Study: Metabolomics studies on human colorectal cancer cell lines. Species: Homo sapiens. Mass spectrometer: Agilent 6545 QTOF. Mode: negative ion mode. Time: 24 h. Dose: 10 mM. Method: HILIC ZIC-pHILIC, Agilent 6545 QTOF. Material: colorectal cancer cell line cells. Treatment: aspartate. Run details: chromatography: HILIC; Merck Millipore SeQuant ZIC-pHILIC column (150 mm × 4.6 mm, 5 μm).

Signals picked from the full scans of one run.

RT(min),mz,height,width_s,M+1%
28.76,681.792,9.3e3,4,-
28.76,233.942,8.6e3,7,-
28.76,604.811,8.3e3,4,41
28.76,197.958,8.0e3,9,-
28.76,302.927,6.6e3,11,-
28.76,380.928,6.5e3,4,-
28.76,257.942,6.5e3,5,-
28.76,803.775,5.9e3,4,-
28.76,543.849,5.9e3,6,-
28.76,639.820,5.1e3,3,-
28.76,665.826,5.1e3,5,-
28.76,725.798,5.0e3,4,-
28.76,561.856,4.8e3,7,-
28.76,210.900,4.7e3,5,-
28.76,838.745,4.6e3,3,74
28.76,603.813,4.6e3,3,-
28.76,959.728,4.2e3,3,-
28.76,594.827,4.2e3,3,-
28.76,647.820,4.1e3,4,-
28.76,197.975,4.0e3,12,-
28.76,448.848,4.0e3,4,-
28.76,275.880,3.8e3,6,-
28.76,908.743,3.6e3,3,-
28.76,438.877,3.4e3,4,-
28.76,907.747,3.4e3,3,-
28.76,900.757,3.4e3,3,-
28.76,620.826,3.4e3,6,-
28.76,934.733,3.2e3,3,-
28.76,985.723,3.1e3,3,-
28.76,802.777,2.9e3,3,-
28.76,295.889,2.8e3,6,-
28.76,864.741,2.8e3,3,-
28.76,605.850,2.7e3,5,-
28.77,132.923,8.5e3,5,-
28.77,100.934,8.1e3,7,-
28.77,214.914,6.9e3,5,-
28.77,115.934,6.7e3,6,-
28.77,178.911,5.9e3,7,-
28.77,100.947,3.8e3,5,-
28.77,288.877,3.8e3,3,-
